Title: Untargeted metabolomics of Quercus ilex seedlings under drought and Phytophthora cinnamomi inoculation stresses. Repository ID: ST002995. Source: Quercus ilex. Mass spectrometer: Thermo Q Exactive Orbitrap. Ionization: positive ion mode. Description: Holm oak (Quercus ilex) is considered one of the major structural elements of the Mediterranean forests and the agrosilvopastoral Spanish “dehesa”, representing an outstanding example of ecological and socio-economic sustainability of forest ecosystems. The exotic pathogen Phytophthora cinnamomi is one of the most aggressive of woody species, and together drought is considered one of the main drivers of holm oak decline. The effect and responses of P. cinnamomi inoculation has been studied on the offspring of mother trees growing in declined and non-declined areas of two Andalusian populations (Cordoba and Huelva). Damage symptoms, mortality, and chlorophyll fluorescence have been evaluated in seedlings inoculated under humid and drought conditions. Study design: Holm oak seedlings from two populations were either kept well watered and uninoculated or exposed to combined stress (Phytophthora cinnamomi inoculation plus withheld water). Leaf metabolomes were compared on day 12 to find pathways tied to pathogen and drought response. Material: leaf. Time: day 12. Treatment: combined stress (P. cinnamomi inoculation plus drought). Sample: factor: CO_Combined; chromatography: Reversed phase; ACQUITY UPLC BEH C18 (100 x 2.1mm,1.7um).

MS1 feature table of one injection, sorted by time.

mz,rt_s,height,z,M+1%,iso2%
362.9257,732,2.4e6,-,-,-
149.0183,732,1.7e6,-,-,-
149.0176,735,1.5e6,-,-,-
116.9815,736,1.5e6,-,-,-
149.0168,736,1.4e6,-,-,-
116.9900,739,1.4e6,-,-,-
158.1537,741,2.0e6,-,-,-
116.9822,742,1.8e6,-,-,-
162.9913,743,2.7e6,-,-,-
163.0128,743,2.5e6,-,-,-
173.9846,743,2.6e6,-,-,-
129.0520,745,7.5e6,-,-,-
116.9819,746,1.7e6,-,-,-
116.9901,747,1.5e6,-,-,-
149.0060,748,1.7e6,-,-,-
220.9342,749,9.6e6,-,-,-
424.8961,749,2.3e6,-,-,-
492.8835,749,1.6e6,-,-,-
197.0781,750,1.5e6,-,-,-
168.9955,751,1.8e6,-,-,-
202.1798,752,3.9e6,-,-,-
129.0300,753,1.8e6,-,-,-
173.9846,754,2.7e6,-,-,-
300.9044,754,2.0e6,-,-,-
304.2994,755,2.0e6,-,-,-
116.9815,755,1.6e6,-,-,-
88.1119,757,7.3e6,-,-,-
116.9817,758,1.6e6,-,-,-
173.0781,759,5.6e6,-,-,-
122.0962,759,2.6e6,-,-,-
116.9901,759,1.6e6,-,-,-
130.1588,761,2.0e6,-,-,-
149.0064,761,1.8e6,-,-,-
164.9297,761,1.2e7,-,-,-
167.0581,761,4.5e6,-,-,-
174.0608,761,1.7e6,-,-,-
149.0060,761,1.8e6,-,-,-
548.5030,762,9.9e6,1,41,7
475.4140,762,2.7e6,1,26,-
576.5343,762,1.6e6,1,49,-
288.9217,763,7.7e6,-,-,-
107.0490,763,1.4e6,-,-,-
294.8876,763,1.8e6,-,-,-
116.1432,764,2.4e6,-,-,-
338.2318,765,1.4e6,-,-,-
116.9900,765,1.4e6,-,-,-
102.1275,765,9.8e6,-,-,-
294.9385,767,4.7e6,-,-,-
356.9088,767,3.5e6,-,-,-
232.9171,767,2.6e6,-,-,-
116.9822,767,1.4e6,-,-,-
236.0712,769,2.5e6,-,-,-
281.0477,770,2.2e6,-,-,-
551.4427,770,1.9e6,1,39,-
116.9817,770,1.7e6,-,-,-
173.9846,770,2.8e6,-,-,-
171.0988,770,1.8e6,-,-,-
141.0884,772,1.7e6,-,-,-
143.0355,772,1.5e6,-,-,-
183.0988,772,4.8e6,1,11,-
133.0023,772,3.1e6,-,-,-
211.1301,774,1.4e6,-,-,-
120.9659,774,4.9e6,-,-,-
116.9818,774,1.6e6,-,-,-
166.0612,775,3.4e6,-,-,-
362.8747,775,1.6e6,-,-,-
116.9901,775,1.5e6,-,-,-
203.1131,775,1.4e6,-,-,-
262.9066,775,1.9e6,-,-,-
199.1302,775,1.6e6,-,-,-
149.0066,775,1.7e6,-,-,-
185.1145,776,7.5e6,-,-,-
149.0230,776,3.0e6,-,-,-
226.9001,776,1.9e6,-,-,-
151.0449,777,4.3e6,-,-,-
119.0187,777,3.4e6,-,-,-
88.0755,779,1.4e6,-,-,-
142.0347,779,1.1e7,-,-,-
340.8929,779,1.4e6,-,-,-
149.0060,779,1.8e6,-,-,-
105.0395,780,5.2e6,-,-,-
350.8922,780,2.1e6,-,-,-
134.0377,781,4.6e6,-,-,-
204.9182,781,3.4e6,-,-,-
185.0057,781,2.0e6,-,-,-
236.9444,781,4.2e6,-,-,-
173.9846,781,3.5e6,-,-,-
151.0813,781,3.0e6,-,-,-
201.1193,781,1.4e6,-,-,-
418.8793,781,1.4e6,-,-,-
184.9730,781,5.9e6,-,-,-
161.0292,781,4.8e6,-,-,-
152.9468,782,6.6e6,-,-,-
119.0551,782,5.3e6,-,-,-
139.0727,782,4.4e6,-,-,-
102.0089,782,2.6e6,-,-,-
144.0324,782,1.9e6,-,-,-
116.9814,782,3.4e6,-,-,-
252.9604,783,2.4e6,-,-,-
171.0331,783,2.4e6,-,-,-
137.0657,783,3.4e6,-,-,-
282.9047,783,3.0e6,-,-,-
216.9791,783,1.8e6,-,-,-
110.0085,783,1.6e6,-,-,-
246.9435,784,8.5e6,1,5,-
173.9846,784,4.5e6,-,-,-
163.0274,784,2.5e6,-,-,-
116.9891,784,2.4e6,-,-,-
172.0323,784,1.8e6,-,-,-
314.9308,784,1.6e6,-,-,-
127.9639,784,1.5e6,-,-,-
174.0284,784,1.4e6,-,-,-
223.0486,784,1.4e6,-,-,-
116.9900,784,4.1e6,-,-,-
157.0833,784,3.9e6,-,-,-
214.9172,784,3.4e6,-,-,-
108.0806,784,2.3e6,-,-,-
88.9523,784,1.9e6,-,-,-
217.0380,784,1.8e6,-,-,-
141.9584,785,3.5e6,-,-,-
353.2448,785,1.7e6,-,-,-
249.1006,785,1.6e6,-,-,-
363.1109,785,1.5e6,-,-,-
177.9804,785,7.6e6,-,-,-
162.9913,785,6.3e6,-,-,-
278.9697,785,3.7e6,-,-,-
235.0849,785,2.9e6,-,-,-
205.9875,785,1.8e6,-,-,-
116.1069,785,1.7e6,-,-,-
346.9570,785,1.5e6,-,-,-
330.9409,785,1.4e6,-,-,-
317.1146,785,6.8e6,-,-,-
88.9908,786,6.2e6,-,-,-
191.0224,786,3.6e6,-,-,-
143.9966,786,2.5e6,-,-,-
203.0588,786,4.8e6,-,-,-
115.0752,786,4.3e6,-,-,-
145.9541,786,1.9e6,-,-,-
217.0744,786,1.8e6,-,-,-
177.9573,786,1.5e6,-,-,-
179.9779,786,1.4e6,-,-,-
173.9846,786,5.2e6,-,-,-
149.0056,786,3.9e6,-,-,-
141.9583,786,3.4e6,-,-,-
131.0014,786,2.0e6,-,-,-
159.0156,786,1.9e6,-,-,-
149.0200,786,1.5e6,-,-,-
102.9700,787,7.2e6,-,-,-
263.0798,787,4.0e6,-,-,-
298.9149,787,3.4e6,-,-,-
130.9650,787,1.8e6,-,-,-
175.0252,787,1.4e6,-,-,-
70.9803,787,1.2e7,-,-,-
130.9874,787,6.7e6,-,-,-
184.9852,787,3.1e6,-,-,-
151.0079,787,3.8e6,-,-,-
132.9827,787,2.5e6,-,-,-
129.9795,788,8.1e6,-,-,-
149.0024,788,5.6e6,-,-,-
100.0755,788,5.3e6,-,-,-
143.9588,788,5.0e6,-,-,-
351.0988,788,2.3e6,1,22,-
144.1017,788,2.2e6,-,-,-
121.0170,788,7.4e6,-,-,-
233.0094,788,7.1e6,-,-,-
122.9746,788,5.0e6,-,-,-
151.0161,788,4.8e6,-,-,-
250.9919,788,3.8e6,-,-,-
272.9059,788,3.3e6,-,-,-
131.9750,788,3.0e6,-,-,-
195.0174,788,1.5e6,-,-,-
190.0384,788,2.0e6,-,-,-
177.9804,789,8.4e6,-,-,-
155.0291,789,5.3e6,-,-,-
134.9584,789,3.7e6,-,-,-
116.9821,789,3.2e6,-,-,-
205.0858,789,1.4e6,-,-,-
167.0224,789,1.1e7,-,-,-
141.0500,789,4.8e6,-,-,-
149.0183,789,3.6e6,-,-,-
116.9901,789,3.2e6,-,-,-
111.0204,789,3.2e6,-,-,-
217.0832,789,2.7e6,-,-,-
199.0109,789,2.3e6,-,-,-
147.1013,789,2.2e6,-,-,-
141.0308,789,1.7e6,-,-,-
209.0330,789,1.5e6,-,-,-
270.9100,789,4.7e6,-,-,-
121.9870,789,4.3e6,-,-,-
127.0343,789,2.5e6,-,-,-
304.9326,789,1.9e6,-,-,-
274.9058,789,1.8e6,-,-,-
123.9825,789,1.8e6,-,-,-
214.9987,789,1.6e6,-,-,-
136.9539,789,1.5e6,-,-,-
302.9363,790,2.4e6,-,-,-
118.9635,790,1.4e6,-,-,-
149.0025,790,8.7e6,-,-,-
167.0492,790,5.6e6,-,-,-
182.0413,790,1.7e6,-,-,-
121.0437,790,1.5e6,-,-,-
135.0230,790,3.8e6,-,-,-
149.0231,791,4.0e6,-,-,-
116.9902,791,3.2e6,-,-,-
322.8814,791,1.9e6,-,-,-
181.9786,791,1.2e7,1,4,53
181.0285,791,7.3e6,-,-,-
185.9744,791,4.5e6,-,-,-
162.0054,791,1.8e6,-,-,-
96.9624,791,1.7e6,-,-,-
266.9338,791,4.9e6,-,-,-
209.9835,791,3.8e6,-,-,-
149.0070,791,3.1e6,-,-,-
153.9482,791,2.8e6,-,-,-
186.9676,792,4.1e6,-,-,-
143.9503,792,2.3e6,-,-,-
226.9465,792,2.3e6,-,-,-
246.9887,792,1.7e6,-,-,-
149.9526,792,7.4e6,-,-,-
175.9762,792,6.4e6,1,6,-
224.9497,792,4.4e6,-,-,-
116.9910,792,2.4e6,-,-,-
218.9939,792,2.0e6,-,-,-
298.9602,792,1.8e6,-,-,-
228.9455,792,1.8e6,-,-,-
240.9258,792,1.8e6,-,-,-
144.9480,792,1.1e7,-,-,-
130.9874,792,6.3e6,-,-,-
151.9494,792,4.0e6,-,-,-
136.9308,792,2.6e6,-,-,-
131.9612,792,2.5e6,-,-,-
160.0053,793,2.0e6,-,-,-
228.9781,793,1.7e6,-,-,-
214.9625,793,4.9e6,-,-,-
163.9873,793,6.1e6,-,-,-
225.9994,793,3.9e6,-,-,-
238.9290,793,3.4e6,-,-,-
244.9941,793,1.4e6,-,-,-
123.0126,794,2.6e6,-,-,-
258.0257,794,1.7e6,-,-,-
235.0096,794,3.2e6,-,-,-
90.9864,794,1.9e6,-,-,-
145.9541,794,1.7e6,-,-,-
173.9846,794,9.4e6,1,4,-
141.9584,794,5.5e6,-,-,-
162.9496,794,2.3e6,-,-,-
166.0020,794,1.6e6,-,-,-
73.0646,795,1.3e7,1,6,-
214.9893,795,4.8e6,-,-,-
247.0158,795,1.7e6,-,-,-
156.9539,795,2.2e6,-,-,-
127.0152,795,8.5e6,-,-,-
148.9975,795,2.0e6,-,-,-
216.9556,797,3.2e6,-,-,-
182.9020,797,1.8e6,-,-,-
192.0081,797,1.9e6,-,-,-
159.9820,797,1.7e6,-,-,-
139.0544,797,1.3e7,1,3,-
149.0024,798,6.5e6,1,4,-
203.0523,798,5.5e6,1,6,-
153.0336,798,4.7e6,-,-,-
185.0417,798,3.8e6,1,7,-
230.9349,798,2.0e6,-,-,-
205.0034,798,1.8e6,-,-,-
112.9996,799,1.7e6,-,-,-
131.0102,800,1.3e7,1,1,1
182.0233,802,5.5e6,-,-,-
149.9972,802,4.5e6,-,-,-
247.9739,802,3.8e6,-,-,-
194.0073,804,1.7e6,-,-,-
238.9791,804,4.3e6,-,-,-
174.0284,804,2.6e6,-,-,-
313.9245,804,1.8e6,-,-,-
215.9478,804,1.2e7,-,-,-
171.0331,804,3.8e6,1,6,-
119.9866,804,2.9e6,-,-,-
168.0077,804,2.1e6,-,-,-
129.0544,805,3.3e6,-,-,-
136.9894,805,8.6e6,-,-,-
172.0323,805,3.5e6,1,8,-
281.8984,807,2.6e6,-,-,-
129.0544,807,3.4e6,-,-,-
261.9532,807,3.1e6,-,-,-
127.9791,808,4.4e6,-,-,-
161.9811,808,4.2e6,-,-,-
145.9897,808,1.5e6,-,-,-
129.0544,809,3.7e6,-,-,-
164.9768,809,1.4e6,-,-,-
164.9799,810,1.9e6,-,-,-
150.9686,813,2.5e6,-,-,-
145.0494,813,8.0e6,-,-,-
129.0544,813,3.8e6,-,-,-
111.0230,813,1.6e6,-,-,-
104.9632,814,8.1e6,-,-,-
129.0544,815,3.7e6,-,-,-
129.0544,818,3.5e6,-,-,-
122.9737,820,2.1e6,-,-,-
129.0544,821,3.6e6,-,-,-
129.0544,825,3.6e6,-,-,-
129.0544,830,3.2e6,-,-,-
129.0544,832,3.3e6,-,-,-
129.0544,833,3.4e6,-,-,-
129.0544,839,3.5e6,-,-,-
129.0544,845,3.3e6,-,-,-
116.9857,845,2.3e6,-,-,-
116.9857,850,1.9e6,-,-,-
129.0544,855,3.3e6,-,-,-
129.0544,862,3.1e6,-,-,-
129.0544,870,2.9e6,-,-,-
116.9857,874,1.9e6,-,-,-
116.9857,878,2.1e6,-,-,-
116.9857,885,2.2e6,-,-,-
116.9857,890,2.3e6,-,-,-
